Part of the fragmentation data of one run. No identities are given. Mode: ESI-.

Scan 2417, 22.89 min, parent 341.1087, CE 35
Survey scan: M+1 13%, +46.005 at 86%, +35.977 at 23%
100.9819 / 80
112.9351 / 79
118.9384 / 128
130.9431 / 51
143.0717 / 207
149.0912 / 60
161.0179 / 242
178.8921 / 1000
295.2312 / 164

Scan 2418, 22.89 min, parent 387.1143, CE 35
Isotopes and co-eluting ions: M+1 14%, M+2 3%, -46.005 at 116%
341.2500 / 1000

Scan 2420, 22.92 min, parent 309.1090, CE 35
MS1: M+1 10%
127.9541 / 732
129.0089 / 406
291.0800 / 135
292.1909 / 1000

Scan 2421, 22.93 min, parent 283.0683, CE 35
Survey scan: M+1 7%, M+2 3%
150.9191 / 1000

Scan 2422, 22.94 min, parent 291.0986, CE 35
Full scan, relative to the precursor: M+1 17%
109.0093 / 56
119.0359 / 102
126.9890 / 523
141.0504 / 56
162.9067 / 44
167.0454 / 288
184.9925 / 155
247.0891 / 1000
273.0866 / 206

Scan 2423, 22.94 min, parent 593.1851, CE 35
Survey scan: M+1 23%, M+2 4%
283.1644 / 1000

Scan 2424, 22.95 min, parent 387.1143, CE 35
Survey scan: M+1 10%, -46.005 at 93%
341.1452 / 1000

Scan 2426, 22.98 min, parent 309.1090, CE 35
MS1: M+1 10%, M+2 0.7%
127.9170 / 867
129.0436 / 437
291.1784 / 265
292.1956 / 1000

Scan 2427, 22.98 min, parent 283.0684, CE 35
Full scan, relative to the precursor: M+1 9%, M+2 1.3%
150.9668 / 1000

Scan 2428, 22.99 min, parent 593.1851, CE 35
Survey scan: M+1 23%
283.1707 / 1000

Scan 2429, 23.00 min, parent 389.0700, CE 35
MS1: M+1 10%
146.9664 / 56
172.8943 / 71
191.0434 / 1000
209.0518 / 73
343.1024 / 278
371.1433 / 308

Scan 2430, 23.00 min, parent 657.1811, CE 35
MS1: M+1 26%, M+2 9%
309.2872 / 459
347.1558 / 1000
414.1656 / 82
476.2614 / 356
528.3182 / 107
595.0195 / 45
621.4501 / 201
639.1980 / 254

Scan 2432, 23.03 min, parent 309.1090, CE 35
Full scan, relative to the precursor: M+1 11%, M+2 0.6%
127.9529 / 980
128.9407 / 396
291.1077 / 238
292.1118 / 1000

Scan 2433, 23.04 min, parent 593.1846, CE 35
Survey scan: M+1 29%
283.1562 / 1000
503.1010 / 42
575.0295 / 44

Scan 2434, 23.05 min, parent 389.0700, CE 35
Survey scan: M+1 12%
128.9299 / 80
173.0818 / 83
191.0235 / 1000
343.1688 / 145
371.0225 / 171

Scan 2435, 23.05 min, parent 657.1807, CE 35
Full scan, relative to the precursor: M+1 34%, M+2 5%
291.1617 / 73
309.2404 / 438
347.1054 / 1000
476.2105 / 197
528.2649 / 115
621.3025 / 60
639.0718 / 342
639.8580 / 58

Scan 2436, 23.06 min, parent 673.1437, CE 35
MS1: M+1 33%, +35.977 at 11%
331.2244 / 47
363.0594 / 1000
491.9510 / 65
655.3422 / 84

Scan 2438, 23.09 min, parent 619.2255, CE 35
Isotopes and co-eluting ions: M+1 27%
291.1866 / 119
309.2056 / 1000

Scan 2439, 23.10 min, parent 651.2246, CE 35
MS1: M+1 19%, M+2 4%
249.0062 / 44
291.2162 / 215
309.1805 / 1000

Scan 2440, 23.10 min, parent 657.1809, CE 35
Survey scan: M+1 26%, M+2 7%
285.2905 / 51
291.1214 / 66
309.3015 / 600
347.0652 / 1000
476.1766 / 252
613.3892 / 47
638.8803 / 120
639.5314 / 138

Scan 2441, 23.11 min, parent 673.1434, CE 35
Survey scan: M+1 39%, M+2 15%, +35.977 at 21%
331.2408 / 40
362.3016 / 40
363.1874 / 1000
655.2151 / 148

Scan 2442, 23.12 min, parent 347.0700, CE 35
127.8702 / 488
180.0994 / 94
197.1624 / 44
218.0555 / 358
219.0828 / 55
223.0665 / 626
231.0922 / 83
241.0421 / 332
273.1029 / 44
285.0568 / 236
301.1589 / 46
303.1578 / 1000
309.1325 / 82
329.1713 / 267

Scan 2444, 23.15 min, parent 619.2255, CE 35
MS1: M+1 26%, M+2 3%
291.1539 / 149
309.2038 / 1000

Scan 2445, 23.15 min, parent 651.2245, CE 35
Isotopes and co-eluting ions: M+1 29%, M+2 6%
309.1913 / 1000
365.0040 / 68
586.5415 / 144
633.5710 / 65

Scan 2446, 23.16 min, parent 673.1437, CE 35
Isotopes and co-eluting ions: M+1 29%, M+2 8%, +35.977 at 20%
331.1837 / 50
363.1373 / 1000
491.3945 / 52
655.1290 / 67

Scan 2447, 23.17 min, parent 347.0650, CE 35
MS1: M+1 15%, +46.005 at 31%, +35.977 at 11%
127.9804 / 503
180.0710 / 112
197.0937 / 44
217.9901 / 432
223.0986 / 502
235.1629 / 56
241.0480 / 104
285.1494 / 245
286.1673 / 116
300.8816 / 40
303.2037 / 1000
309.2343 / 61
329.1027 / 239

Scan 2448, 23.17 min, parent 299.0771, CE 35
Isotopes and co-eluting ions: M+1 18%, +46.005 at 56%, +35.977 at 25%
92.9893 / 42
136.9336 / 1000
253.1513 / 154
281.0556 / 43

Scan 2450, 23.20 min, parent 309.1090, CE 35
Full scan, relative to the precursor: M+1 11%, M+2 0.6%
127.9241 / 1000
180.0254 / 53
291.2003 / 934

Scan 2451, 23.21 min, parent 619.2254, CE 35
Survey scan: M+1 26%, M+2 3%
291.2901 / 97
309.2081 / 1000

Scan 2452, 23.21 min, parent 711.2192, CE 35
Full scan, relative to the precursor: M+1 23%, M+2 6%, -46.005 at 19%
290.1739 / 42
345.0781 / 169
363.1144 / 718
444.2430 / 41
454.9494 / 54
582.2491 / 219
665.3430 / 1000
673.1749 / 232
675.4121 / 61
693.4019 / 246

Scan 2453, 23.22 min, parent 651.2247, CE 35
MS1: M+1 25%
248.9493 / 41
309.1733 / 1000
554.1047 / 43
560.9381 / 73
592.0431 / 57

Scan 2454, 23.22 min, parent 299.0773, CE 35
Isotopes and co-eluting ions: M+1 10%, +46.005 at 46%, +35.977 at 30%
136.9455 / 1000
253.1619 / 129
281.3062 / 50

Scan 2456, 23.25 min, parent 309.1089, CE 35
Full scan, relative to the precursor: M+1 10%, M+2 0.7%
127.9314 / 1000
180.0367 / 42
291.1269 / 860

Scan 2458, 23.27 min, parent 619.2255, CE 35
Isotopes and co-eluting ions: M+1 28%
291.2236 / 116
309.2116 / 196
309.9948 / 1000
537.7978 / 52
554.3243 / 202
601.8776 / 112
602.9821 / 417

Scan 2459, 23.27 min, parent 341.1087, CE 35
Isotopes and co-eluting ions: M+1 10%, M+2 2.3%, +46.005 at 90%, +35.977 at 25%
100.9177 / 89
113.0232 / 91
118.8585 / 74
130.8543 / 63
142.9282 / 117
160.8717 / 191
178.9558 / 1000
226.2675 / 51
280.8130 / 46
295.2021 / 84

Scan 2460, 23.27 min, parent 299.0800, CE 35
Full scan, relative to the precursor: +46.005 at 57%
136.9905 / 1000
206.9525 / 47
253.0956 / 129
280.7710 / 46

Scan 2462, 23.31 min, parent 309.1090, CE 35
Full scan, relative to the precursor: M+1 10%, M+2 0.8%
128.0461 / 1000
179.9889 / 40
291.2117 / 811

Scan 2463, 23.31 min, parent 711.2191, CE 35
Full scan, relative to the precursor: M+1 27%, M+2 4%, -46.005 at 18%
290.1544 / 68
341.3267 / 84
363.1598 / 733
512.3305 / 157
530.0632 / 91
533.3016 / 64
563.0359 / 123
582.0399 / 127
606.0607 / 193
664.4427 / 66
665.2775 / 1000
675.4855 / 121
681.2637 / 101
692.8737 / 574

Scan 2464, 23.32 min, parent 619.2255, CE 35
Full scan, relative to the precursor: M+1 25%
291.2388 / 116
309.2263 / 1000
310.2812 / 819
601.8224 / 59
602.8516 / 89
603.8456 / 56

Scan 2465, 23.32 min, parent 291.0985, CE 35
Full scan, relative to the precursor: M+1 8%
108.9200 / 52
118.9899 / 92
126.9839 / 451
141.1164 / 42
166.9413 / 332
185.0726 / 146
247.0980 / 1000
273.1486 / 155

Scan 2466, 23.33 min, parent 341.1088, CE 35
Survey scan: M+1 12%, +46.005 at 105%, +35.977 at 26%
112.8546 / 465
118.9855 / 111
142.9643 / 220
149.0703 / 125
160.9180 / 247
178.9839 / 1000
212.1865 / 43
323.9499 / 41

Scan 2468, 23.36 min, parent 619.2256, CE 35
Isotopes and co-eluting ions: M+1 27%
291.1470 / 153
292.2478 / 76
309.1743 / 1000
310.0782 / 845
477.1912 / 59
527.8866 / 60
581.9387 / 66
603.0614 / 162
610.4861 / 56

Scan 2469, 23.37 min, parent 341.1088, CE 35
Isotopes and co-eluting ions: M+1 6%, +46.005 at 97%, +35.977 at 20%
112.9618 / 302
118.8587 / 171
124.8844 / 74
130.9370 / 54
142.9368 / 319
161.0269 / 383
178.8829 / 1000
295.2043 / 91
309.3814 / 48
323.1651 / 117

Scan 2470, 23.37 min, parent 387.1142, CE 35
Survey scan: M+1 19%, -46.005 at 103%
341.2034 / 1000

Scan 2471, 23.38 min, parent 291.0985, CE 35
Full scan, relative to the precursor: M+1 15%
108.9285 / 76
118.9922 / 151
127.0421 / 478
167.1212 / 305
185.0836 / 174
247.0602 / 1000
273.0697 / 208

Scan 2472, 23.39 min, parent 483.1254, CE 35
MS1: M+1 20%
241.1008 / 338
259.0057 / 96
285.0834 / 221
303.1325 / 1000

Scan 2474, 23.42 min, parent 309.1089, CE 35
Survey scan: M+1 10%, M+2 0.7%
127.9322 / 752
129.0092 / 439
291.0857 / 101
292.0788 / 1000

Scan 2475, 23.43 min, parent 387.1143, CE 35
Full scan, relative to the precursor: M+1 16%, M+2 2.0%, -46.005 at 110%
341.1433 / 1000

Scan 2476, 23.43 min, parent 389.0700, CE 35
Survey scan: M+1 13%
147.0072 / 94
173.0202 / 65
191.0664 / 1000
209.0652 / 66
341.2181 / 43
343.2817 / 139
371.2247 / 225

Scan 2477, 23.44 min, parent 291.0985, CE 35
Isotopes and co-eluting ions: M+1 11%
108.9424 / 43
119.0501 / 103
127.0457 / 429
167.0170 / 302
185.0727 / 115
247.1552 / 1000
273.1758 / 154

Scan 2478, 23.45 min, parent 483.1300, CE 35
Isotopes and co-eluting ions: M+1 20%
241.1337 / 338
259.0941 / 84
285.0609 / 153
303.0628 / 1000
465.3079 / 44

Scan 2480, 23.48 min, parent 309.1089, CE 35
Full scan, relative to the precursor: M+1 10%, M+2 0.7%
127.9110 / 736
129.0113 / 345
181.1497 / 53
291.3194 / 150
292.1891 / 1000

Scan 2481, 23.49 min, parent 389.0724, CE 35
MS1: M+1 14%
146.8706 / 46
173.0140 / 62
190.9501 / 1000
209.1278 / 59
343.0973 / 321
345.1660 / 62
371.0995 / 209

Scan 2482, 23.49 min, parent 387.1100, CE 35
341.2407 / 1000

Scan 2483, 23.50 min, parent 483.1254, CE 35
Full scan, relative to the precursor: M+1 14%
187.0666 / 58
241.0362 / 680
259.0550 / 145
285.2565 / 117
303.0941 / 1000
437.1596 / 44

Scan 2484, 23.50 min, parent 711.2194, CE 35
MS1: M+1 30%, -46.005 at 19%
333.2802 / 208
363.2037 / 174
363.9929 / 152
454.1144 / 222
557.1966 / 168
575.2598 / 126
608.1829 / 1000
622.2526 / 191
666.2246 / 454
680.2558 / 465
682.7856 / 148
689.3510 / 152
693.9590 / 994
694.6174 / 305

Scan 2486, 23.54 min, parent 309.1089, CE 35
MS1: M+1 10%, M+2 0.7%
127.9279 / 738
128.9877 / 360
274.1565 / 46
291.1829 / 78
292.1076 / 1000

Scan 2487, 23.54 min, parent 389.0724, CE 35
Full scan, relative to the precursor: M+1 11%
147.0660 / 183
191.0382 / 1000
197.0663 / 41
343.1255 / 126
345.2021 / 61
370.9368 / 242

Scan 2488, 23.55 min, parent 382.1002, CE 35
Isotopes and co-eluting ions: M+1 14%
133.9324 / 144
205.9836 / 1000
232.1810 / 141
250.1542 / 448
266.0547 / 238
364.3487 / 82

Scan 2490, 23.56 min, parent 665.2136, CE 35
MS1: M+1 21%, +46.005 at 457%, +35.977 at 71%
312.2192 / 243
341.2092 / 256
352.0749 / 133
383.2749 / 1000
442.9493 / 114
466.9709 / 60
485.3217 / 114
536.2288 / 240
598.1414 / 170
614.6350 / 118
620.6871 / 54
627.5070 / 76
629.1698 / 82
647.0267 / 210

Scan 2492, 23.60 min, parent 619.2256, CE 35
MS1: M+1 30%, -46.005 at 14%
291.2802 / 84
309.1326 / 1000
588.1598 / 46

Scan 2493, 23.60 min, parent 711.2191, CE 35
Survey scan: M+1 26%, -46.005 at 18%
346.2738 / 154
468.7292 / 116
522.9377 / 649
570.5659 / 115
583.4638 / 365
588.0418 / 246
595.3359 / 85
621.3264 / 313
666.0445 / 961
666.7104 / 312
690.1336 / 366
694.1591 / 1000

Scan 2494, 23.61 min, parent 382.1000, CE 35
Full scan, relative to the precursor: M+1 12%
115.0163 / 67
134.0282 / 209
206.0714 / 1000
250.0910 / 364
266.0705 / 252
309.6999 / 45
347.0787 / 58
364.3179 / 59

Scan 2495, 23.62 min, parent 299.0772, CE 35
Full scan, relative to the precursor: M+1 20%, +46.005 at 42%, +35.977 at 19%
137.0197 / 1000
183.9729 / 44
207.0419 / 53
237.2312 / 63
253.0801 / 160
255.0100 / 59
280.9554 / 79

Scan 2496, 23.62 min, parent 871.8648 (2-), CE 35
498.4386 / 245
499.2551 / 83
830.0363 / 124
839.1309 / 204
840.6976 / 60
845.8664 / 490
854.9734 / 1000
855.7155 / 85
928.5768 / 45
1161.5327 / 49
1178.9208 / 75
1179.6487 / 59
1211.2710 / 123
1227.4795 / 75

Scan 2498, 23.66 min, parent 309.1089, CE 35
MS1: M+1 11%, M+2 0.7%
127.9790 / 1000
291.1219 / 952

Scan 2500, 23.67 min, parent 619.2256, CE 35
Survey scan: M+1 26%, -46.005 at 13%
291.1471 / 129
309.1759 / 1000
589.2381 / 52
600.6016 / 92

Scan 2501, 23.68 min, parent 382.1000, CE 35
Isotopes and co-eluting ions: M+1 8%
134.0210 / 203
136.0519 / 58
206.0902 / 1000
231.9903 / 72
250.1336 / 486
266.1718 / 513

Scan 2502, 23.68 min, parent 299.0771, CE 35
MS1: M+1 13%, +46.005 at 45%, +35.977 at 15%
136.9959 / 1000
183.0105 / 53
253.0276 / 292
255.1456 / 72
281.1383 / 58

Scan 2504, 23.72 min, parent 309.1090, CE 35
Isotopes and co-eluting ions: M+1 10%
127.9643 / 1000
180.1035 / 43
291.1250 / 890

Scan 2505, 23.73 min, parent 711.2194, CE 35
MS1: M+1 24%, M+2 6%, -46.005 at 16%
363.1318 / 322
401.3487 / 97
525.6401 / 141
530.1043 / 83
563.3248 / 269
564.4003 / 75
621.2841 / 217
622.8611 / 56
663.4698 / 94
665.3204 / 1000
685.6725 / 219
688.5267 / 157
692.2217 / 92
693.3029 / 76

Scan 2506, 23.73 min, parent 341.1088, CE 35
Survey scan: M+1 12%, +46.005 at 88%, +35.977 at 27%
112.8901 / 390
118.9420 / 69
142.9032 / 113
160.8820 / 112
179.0129 / 1000
192.8560 / 51
245.1236 / 45
295.1613 / 75
296.9835 / 164
323.1306 / 107

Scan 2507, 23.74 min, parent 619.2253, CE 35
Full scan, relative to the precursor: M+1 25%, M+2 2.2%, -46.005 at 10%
291.2551 / 93
309.1947 / 1000
483.0566 / 46
552.9327 / 55
554.6127 / 40
573.0650 / 44
600.6287 / 188

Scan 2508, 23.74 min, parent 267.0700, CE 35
151.0220 / 1000

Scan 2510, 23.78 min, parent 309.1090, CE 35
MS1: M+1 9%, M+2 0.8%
127.9524 / 1000
291.1217 / 842

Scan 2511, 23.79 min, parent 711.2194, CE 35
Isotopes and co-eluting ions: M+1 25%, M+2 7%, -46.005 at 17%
363.0992 / 246
366.0357 / 86
401.3892 / 237
423.2283 / 70
424.2067 / 86
498.6509 / 382
579.1965 / 70
620.9927 / 114
649.3994 / 228
665.3183 / 1000
673.3268 / 59
674.7773 / 75
693.1650 / 625
701.5594 / 334

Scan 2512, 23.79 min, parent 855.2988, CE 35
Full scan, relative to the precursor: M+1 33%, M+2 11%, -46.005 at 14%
665.3552 / 696
711.1840 / 233
809.0983 / 1000
835.1520 / 957
836.4296 / 606

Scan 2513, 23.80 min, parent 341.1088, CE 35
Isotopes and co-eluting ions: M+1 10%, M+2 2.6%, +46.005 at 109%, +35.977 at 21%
100.9423 / 70
113.0249 / 87
118.9740 / 203
142.9493 / 363
160.9036 / 245
179.0046 / 1000
226.1430 / 41
268.9514 / 54
280.8203 / 47
294.9844 / 50
296.9963 / 71
319.2023 / 44
322.6599 / 44

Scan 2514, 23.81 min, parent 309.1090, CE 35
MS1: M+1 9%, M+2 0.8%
128.1442 / 185
128.9751 / 76
129.9919 / 230
248.9146 / 255
250.1147 / 73
265.2045 / 815
266.9739 / 329
268.0724 / 99
272.9851 / 65
291.3051 / 83
293.2551 / 1000
295.2501 / 140

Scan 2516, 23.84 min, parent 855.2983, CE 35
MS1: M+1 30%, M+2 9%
630.9164 / 1000
764.5071 / 670
802.4798 / 236
834.1104 / 167

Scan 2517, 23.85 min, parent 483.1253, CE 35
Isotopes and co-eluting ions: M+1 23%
171.0851 / 42
241.1042 / 395
259.1750 / 86
285.0457 / 256
303.1922 / 1000

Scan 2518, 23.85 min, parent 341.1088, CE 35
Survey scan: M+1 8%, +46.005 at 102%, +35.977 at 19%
100.8813 / 130
112.9841 / 252
119.0426 / 106
131.0707 / 76
142.9788 / 142
160.9755 / 171
178.8651 / 1000
296.9141 / 78
309.0548 / 52
323.2309 / 92

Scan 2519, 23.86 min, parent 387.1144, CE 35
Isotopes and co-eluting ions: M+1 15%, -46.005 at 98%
341.2099 / 1000

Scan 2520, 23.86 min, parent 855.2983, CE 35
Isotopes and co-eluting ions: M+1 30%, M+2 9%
394.3015 / 394
545.1572 / 165
650.1573 / 163
659.1402 / 509
682.2089 / 458
761.8505 / 1000
768.2531 / 544
809.6202 / 311
819.9561 / 712
828.7516 / 649
839.2786 / 375

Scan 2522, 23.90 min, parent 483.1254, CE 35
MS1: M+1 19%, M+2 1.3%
197.1270 / 52
241.1078 / 422
259.1100 / 59
285.0181 / 223
303.1588 / 1000
437.0598 / 48

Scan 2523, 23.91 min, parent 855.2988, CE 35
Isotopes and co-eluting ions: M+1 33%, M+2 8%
309.2054 / 213
512.9899 / 1000
554.0122 / 369
649.2577 / 393
717.7565 / 182
772.4171 / 748
792.2719 / 266
808.7622 / 136
809.5550 / 151
817.0690 / 813
836.0988 / 344

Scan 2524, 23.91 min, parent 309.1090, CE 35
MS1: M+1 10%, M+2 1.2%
127.9184 / 602
129.0349 / 379
249.0051 / 74
266.0490 / 56
267.0256 / 44
292.0593 / 1000

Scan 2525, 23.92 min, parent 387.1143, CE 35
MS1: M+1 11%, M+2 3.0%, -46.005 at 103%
341.1218 / 1000

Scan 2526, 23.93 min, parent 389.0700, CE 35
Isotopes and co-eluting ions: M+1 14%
146.8693 / 49
172.9548 / 112
190.9293 / 1000
209.1754 / 51
343.1587 / 147
344.8184 / 42
353.0049 / 56
354.1509 / 63
371.0947 / 188

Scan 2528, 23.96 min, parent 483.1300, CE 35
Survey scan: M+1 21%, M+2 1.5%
197.1091 / 48
241.0812 / 357
259.1362 / 108
285.0936 / 202
303.1760 / 1000
465.1373 / 65

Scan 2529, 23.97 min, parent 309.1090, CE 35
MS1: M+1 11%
127.9426 / 780
129.0044 / 252
291.2489 / 53
292.2235 / 1000

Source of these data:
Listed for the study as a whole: food metagenome, blank sample
Mass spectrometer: LTQ-FT (Thermo Fisher Scientific)
Sample: organism: food metagenome; food: Tofu
Title: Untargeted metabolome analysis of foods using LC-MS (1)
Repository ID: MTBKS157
